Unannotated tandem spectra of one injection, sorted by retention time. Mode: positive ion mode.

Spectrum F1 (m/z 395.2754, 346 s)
strong (>30%): 162.9423 204.1402 219.1753 224.1588 245.9769 250.1996 306.2878 333.8574 392.3162 395.2767
medium (5-30%): 115.0874 196.2026 236.9040 251.0529 270.9285 286.0923 295.3224 296.1330 327.1540 328.6630 331.1737 333.1601 355.1551 379.2885

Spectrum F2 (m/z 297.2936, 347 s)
strong (>30%): 121.1018 157.0955 174.8534 237.1396 247.1604 257.2449 263.0672 295.3086 297.2893
medium (5-30%): 148.9041 233.7643 247.9458 250.9299 256.2602

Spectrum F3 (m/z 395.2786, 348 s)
strong (>30%): 355.1527 395.2757
medium (5-30%): 95.0847 142.9532 149.1299 158.9882 191.0715 235.0097 235.0554 246.1234 249.1530 260.9521 273.2215 275.1876 277.7472 303.1906 309.1694 315.1254 325.1459 328.1942 356.1400 356.1824 357.1422 359.1501 374.1657 380.2766 390.8991 393.1318 393.1870
weak (<5%): 304.3727

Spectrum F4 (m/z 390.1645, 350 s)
strong (>30%): 138.0919 169.0301 173.0487 202.9634 218.9573 220.9778 223.1325 225.1561 228.2296 243.1835 253.1115 269.1713 270.2184 275.1611 287.1881 305.1434 332.1767 335.1521 335.2905 346.2715 349.1435 367.1443 367.1889 368.1537 369.1772 381.0836 382.8483 385.1543
medium (5-30%): 224.8231 243.1618 259.1560 261.1802 271.1051 303.9911 385.0970 386.1606

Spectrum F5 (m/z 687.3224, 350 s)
strong (>30%): 177.1145 184.1280 199.0851 238.1145 243.1246 253.1400 284.1375 312.8381 325.1745 333.2033 353.1933 353.2195 355.1521 357.1526 377.1144 470.3795 497.2949 527.3953 577.3276 619.1021 647.1398 675.7520 684.1639 684.9913 687.3190
medium (5-30%): 133.0897 358.1481 377.0487 378.3320 390.1561 419.1737 607.3361 609.7746 611.0325 683.2747 684.4813

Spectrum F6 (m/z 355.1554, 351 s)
strong (>30%): 355.1534
medium (5-30%): 86.0607 91.0519 107.0544 134.1036 142.9405 154.9269 160.9453 241.1998 247.2419 254.2173 258.9130 263.2352 265.2397 275.1878 295.7362 296.3008 297.1950 297.3013 313.1867 315.1750 317.1660 331.2027 331.3030 331.3366 331.8835 331.9378 332.9677 333.2109 338.3458 338.3788 353.1557
weak (<5%): 139.1434 228.1547 294.7998

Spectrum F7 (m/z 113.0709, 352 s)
strong (>30%): 86.0593
medium (5-30%): 96.5175 113.0729

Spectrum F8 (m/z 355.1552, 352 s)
strong (>30%): 355.1538
medium (5-30%): 95.0150 121.1063 137.0912 142.9384 206.1085 245.2382 263.2330 275.1870 282.2735 285.3259 289.1787 294.1752 296.2959 303.9359 308.8235 314.1801 331.1856 331.3043 336.3441 338.3344 339.3344 342.7023 353.1440
weak (<5%): 94.0095 215.2388 246.1766 297.7507 337.2164 337.2749 338.6789 350.3773 351.9314

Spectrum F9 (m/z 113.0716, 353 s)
strong (>30%): 86.0608 113.0708

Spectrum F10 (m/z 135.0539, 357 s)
strong (>30%): 135.0543
medium (5-30%): 92.9710 115.0106 133.1517
weak (<5%): 115.9338

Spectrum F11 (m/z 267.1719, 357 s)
strong (>30%): 98.9836 155.0432
medium (5-30%): 154.9961 211.0988 211.7978 212.1221 222.1977 253.0611
weak (<5%): 130.0216

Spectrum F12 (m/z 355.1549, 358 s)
strong (>30%): 107.0716 275.2588 331.2978 355.1531
medium (5-30%): 110.0298 142.9389 187.0270 189.0233 191.1044 191.1790 201.9013 246.0516 277.2602 285.1443 295.1719 296.2972 313.2018 315.8213 316.1819 321.1916 321.3413 335.1158 335.1959 336.1797 338.3472 339.3480 352.1177 353.1560 353.2345
weak (<5%): 125.1046

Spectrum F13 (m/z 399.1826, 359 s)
strong (>30%): 75.0789 136.9258 142.9373 193.1196 228.9363 236.2920 238.2128 252.0590 270.2446 286.1460 289.1568 296.2950 297.2943 316.9321 334.3080 352.2223 355.1397 356.1581 357.1440 366.0770 386.7773 388.7237 397.1827 397.3388
medium (5-30%): 208.1090 307.1654 358.1445 359.1728 379.1953 381.3051 397.3824

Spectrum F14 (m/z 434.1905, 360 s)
strong (>30%): 109.1470 123.0377 225.1572 241.1439 243.1566 244.1677 261.1641 287.1889 298.2413 305.1955 311.1904 311.8468 331.2111 345.2323 347.2159 391.1624 393.1682 394.1953 395.1533 405.1671 410.8435 411.1739 412.1811 428.1634 430.1989 432.3838
medium (5-30%): 138.9884 297.2015 331.2674 332.2274 349.1420 351.1293 352.1362 386.1854 392.1661 412.4818

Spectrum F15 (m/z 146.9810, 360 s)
strong (>30%): 103.9594 105.9480 123.9647 130.0107 134.9524 146.9808
medium (5-30%): 133.9584

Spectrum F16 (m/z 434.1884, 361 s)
strong (>30%): 156.9957 220.1832 222.1975 287.1972 315.1534 319.1807 331.2072 332.0461 344.2574 375.1972 393.1621 402.1820 410.2390 411.1740 412.1724
medium (5-30%): 132.0294 241.1362 243.1638 244.1676 261.1721 270.2052 287.1908 311.1938 313.2055 322.1438 331.2232 333.1969 351.2224 364.3436 367.8751 385.1516 385.8466 392.7886 398.1359 429.1516 432.2720

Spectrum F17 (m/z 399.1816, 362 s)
strong (>30%): 399.1811
medium (5-30%): 90.0809 96.0862 106.0485 135.0542 142.9379 184.0742 203.0674 217.0311 217.0985 219.2077 220.1274 234.9214 237.2194 283.2620 288.9352 289.1753 296.2939 297.3047 302.9554 311.1977 313.7994 319.2095 322.8835 334.3300 351.1744 397.1722 397.2400 397.3827
weak (<5%): 205.8516 331.2099

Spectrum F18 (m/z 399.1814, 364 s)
strong (>30%): 283.2649 399.1792
medium (5-30%): 89.0583 113.1433 142.9368 151.0988 167.1015 240.8784 247.1603 257.1524 259.2553 289.1581 296.2901 319.2128 319.2945 329.2398 348.1431 357.1385 360.1534 361.1920 372.0373 374.8468 378.0729 397.1723 397.2793 397.3506

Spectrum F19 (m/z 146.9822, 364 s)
strong (>30%): 123.9638 146.9791
medium (5-30%): 111.9722 133.9538

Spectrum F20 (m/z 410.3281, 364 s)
strong (>30%): 107.0873 109.1262 135.1188 163.0742 174.1834 175.1586 191.1236 227.0983 238.2096 241.1440 250.1743 280.2353 282.2766 292.2677 321.3555 323.2193 339.8948 341.2382 370.9448 371.1631 376.3160 388.8922 393.1790 407.3077
medium (5-30%): 329.1677 339.9242 340.1186

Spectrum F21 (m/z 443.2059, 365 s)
strong (>30%): 443.2041
medium (5-30%): 142.9341 175.0111 195.0605 229.1167 268.1527 275.2015 291.0312 333.1453 334.1696 348.1652 348.2728 353.2679 363.2503 377.3306 394.0312 396.7045 401.1655 410.1745 421.2324 441.1413 441.2248
weak (<5%): 145.1324 164.9845 262.8929 270.2346 355.2256 388.1315 428.1468 441.3418

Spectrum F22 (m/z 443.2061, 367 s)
strong (>30%): 443.2025
medium (5-30%): 102.0640 105.0309 139.0401 142.9295 154.0221 173.0750 204.1231 226.1792 244.0840 245.1385 300.9129 302.8861 303.9046 333.1466 355.1361 363.2431 364.3136 383.1756 392.7180 400.1806 401.1779 441.2964
weak (<5%): 194.0771 361.9260 371.7767 399.1648 408.9071 424.3737 436.7624 440.3568

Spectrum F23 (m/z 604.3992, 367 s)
strong (>30%): 333.1465 334.1503
medium (5-30%): 211.1326 234.1508 243.1558 271.1479 294.2424 297.2292 302.0698 310.0444 317.2049 322.2727 332.1588 337.1115 337.1944 362.8498 365.1265 377.2074 399.1708 399.1985 400.1906 401.1819 408.2639 418.1973 437.1865 437.2155 438.2850 443.2037 460.2039 508.0774 528.2410 529.3112 561.3641 585.1629 589.3319 601.3569

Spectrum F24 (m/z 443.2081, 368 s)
strong (>30%): 443.2029
medium (5-30%): 113.1308 121.0648 133.0830 135.0404 142.9367 171.1156 195.1205 206.8917 226.9637 294.2401 297.2089 323.2448 329.2511 331.2281 333.1459 334.1447 343.2071 354.8665 361.1963 362.7174 363.1873 363.2479 363.3148 363.3579 364.2645 378.8434 380.3507 380.8978 419.1295 419.1784 423.3298 425.0995 436.5341 441.2632 441.2925

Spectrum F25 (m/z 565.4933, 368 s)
strong (>30%): 294.2415
medium (5-30%): 164.0995 170.9544 204.9310 209.1607 210.8872 220.9368 222.1446 226.9517 278.9155 294.3084 295.2441 299.1630 300.0650 317.2193 340.1630 352.2488 366.1421 369.1548 379.3661 383.1525 419.1884 422.1766 443.1955 449.3802 466.2827 469.2637 478.8596 505.1948 506.1877 517.9204 539.1905 554.8242 562.3261 563.3076 563.3406

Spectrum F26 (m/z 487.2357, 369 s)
strong (>30%): 419.1797 487.2303
medium (5-30%): 143.0889 245.1355 257.9954 258.1903 290.1435 309.2852 313.1165 319.2203 320.2267 339.1514 349.2131 350.8727 355.2038 364.2607 365.1382 366.1497 367.2809 369.1614 371.1637 383.1508 396.2538 399.9800 401.1582 407.2891 411.1708 420.1725 435.1307 441.6937 442.1961 444.2052 445.2202 448.3015 463.2128 485.2174

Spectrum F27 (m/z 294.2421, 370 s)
strong (>30%): 95.0790 139.9046 149.0256 158.9658 197.8162 217.0459 217.1983 219.1842 225.1098 226.9577 266.1442
medium (5-30%): 286.8128

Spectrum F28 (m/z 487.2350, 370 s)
strong (>30%): 487.2298
medium (5-30%): 81.0419 105.0351 136.9213 177.0909 187.0408 195.0593 208.9421 214.1053 224.1916 239.9844 241.9789 251.9172 253.0707 253.2036 310.3283 330.1503 339.2449 350.2917 367.2853 383.1561 401.1622 407.3363 413.2422 419.1620 419.1987 422.1357 436.9996 437.1939 442.2066 447.1400 460.1986 468.1312 468.3765 485.1122 485.3269

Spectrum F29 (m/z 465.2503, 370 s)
strong (>30%): 385.2928
medium (5-30%): 105.0351 138.9183 140.9133 154.9319 175.0509 192.9070 200.0969 205.9144 241.7871 242.8893 323.1947 339.1440 361.2568 365.1418 385.3942 386.2912 387.2197 387.3082 389.1712 401.1622 403.9915 410.8159 419.1688 420.1725 427.1029 437.2033 445.1846 460.2212 461.5363 462.3100 463.2664 465.2525
weak (<5%): 235.0587 326.1332 364.1241

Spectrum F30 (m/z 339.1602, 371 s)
strong (>30%): 117.0263 142.9382 142.9684 205.1926 303.3047 309.6904
medium (5-30%): 111.0816 142.1291 230.2410 296.6736 298.6776 298.7394 299.1658 300.1574 313.2073 318.1864 337.1152 337.2344

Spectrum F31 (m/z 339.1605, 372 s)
strong (>30%): 339.1555
medium (5-30%): 95.0845 135.1209 142.9393 152.0314 167.0446 286.8827 298.1997 309.3683 316.2167 322.1327 324.0668 327.1388 337.0732 337.1060 337.1937
weak (<5%): 151.0032 160.9424 286.3204 313.1825

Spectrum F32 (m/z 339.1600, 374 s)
strong (>30%): 142.9396 339.1595
medium (5-30%): 87.0432 215.0549 254.0999 295.3121 317.6797 337.1031 337.2272

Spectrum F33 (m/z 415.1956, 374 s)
strong (>30%): 93.0727 156.9260 196.1496 220.9336 254.0999 350.3362 351.1480 353.1785 369.1601 387.1709 388.1828 393.1759 394.8413 413.2673
medium (5-30%): 136.9220 154.9283 172.9415 229.1741 241.0669 274.8447 277.8898 284.2349 287.1967 297.2909 319.2867 332.8405 333.1309 333.2725 352.8684 369.2653 370.1754 371.1557 372.8397 378.2819 385.1753 392.1798

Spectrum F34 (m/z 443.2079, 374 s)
strong (>30%): 443.2033
medium (5-30%): 163.0742 169.1905 182.9667 195.1118 199.1301 255.1344 291.1707 298.9151 300.7955 319.2200 323.2588 324.3073 331.2077 355.1810 363.2430 363.3105 365.3202 372.1986 391.8513 400.1746 401.1141 402.1305 419.1332 419.1984 426.3343 438.1808 441.1250 441.1918
weak (<5%): 300.3680

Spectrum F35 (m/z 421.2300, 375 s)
strong (>30%): 308.2252 321.1441 341.2662 421.2303
medium (5-30%): 136.9188 146.9785 198.8411 200.0011 201.9663 203.0616 203.9724 221.0556 222.9335 240.9340 271.1150 309.2313 322.1368 339.1576 341.3062 341.6683 342.2729 343.2767 355.2224 363.3499 367.1471 370.9640 384.2390 391.1665 397.8584 419.2087

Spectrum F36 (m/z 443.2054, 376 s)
strong (>30%): 195.1208 292.1386 363.3090 405.2433 439.1679 443.2069
medium (5-30%): 165.1226 178.1218 213.2184 214.9032 226.1881 257.2035 262.9673 263.2640 268.2310 275.1876 301.2026 317.1446 329.2075 335.8808 341.1905 351.1443 364.3134 365.3163 367.3148 372.1870 383.3000 383.7908 401.1299 401.9190 406.1887 419.1442 440.3274 441.1458 441.2377 441.4466

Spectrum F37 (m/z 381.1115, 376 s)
strong (>30%): 339.1584 340.1541 381.1160
medium (5-30%): 142.9369 144.9361 158.9581 219.1722 235.1408 245.1944 263.9099 281.3151 303.2841 341.1428 342.0470 359.3462 375.1473 379.3463

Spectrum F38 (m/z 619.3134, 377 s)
strong (>30%): 619.3085
medium (5-30%): 75.9534 99.0801 126.9846 161.1167 212.9598 239.1036 278.1449 281.1015 291.1534 309.0083 339.1434 339.1727 342.2307 344.8812 353.1894 360.2173 365.1427 365.1655 366.1338 439.1884 460.8307 464.8699 483.2252 490.1356 499.3612 500.3543 502.8496 526.8973 539.3511 563.2640 596.0906 606.1062 606.9732 608.7237 615.8696

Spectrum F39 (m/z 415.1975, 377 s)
strong (>30%): 351.1467 369.1622 387.1744
medium (5-30%): 85.1039 136.9212 156.9284 172.9439 190.9503 212.1856 218.9689 271.1835 271.2065 297.2733 297.6748 302.1385 313.1968 329.2289 332.2091 333.1342 339.2093 352.1511 370.1586 370.2899 371.1655 372.1790 373.1082 373.1696 374.7426 392.1730 392.6782 394.1812 394.2562 397.2989 405.1709 409.1721 413.0838

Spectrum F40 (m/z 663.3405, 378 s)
strong (>30%): 142.9366 144.9577 188.1030 250.9362 264.1264 267.9055 278.2015 279.0614 287.1494 294.9192 309.1450 312.8030 320.2585 321.2451 324.1820 331.1952 339.1569 341.1538 342.2022 358.0354 365.1476 367.0747 367.1319 369.1544 371.1601 383.2728 387.1858 404.2670 415.2537 438.3057 543.4017 544.4072 562.2926 583.4512 601.3129 645.2795

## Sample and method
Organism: Homo sapiens
Instrument: maXis
Extract: ethanol-water (1:1)
Clinical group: healthy
Method: C18 reverse phase, ESI positive, maXis
Material: hand skin swab
Data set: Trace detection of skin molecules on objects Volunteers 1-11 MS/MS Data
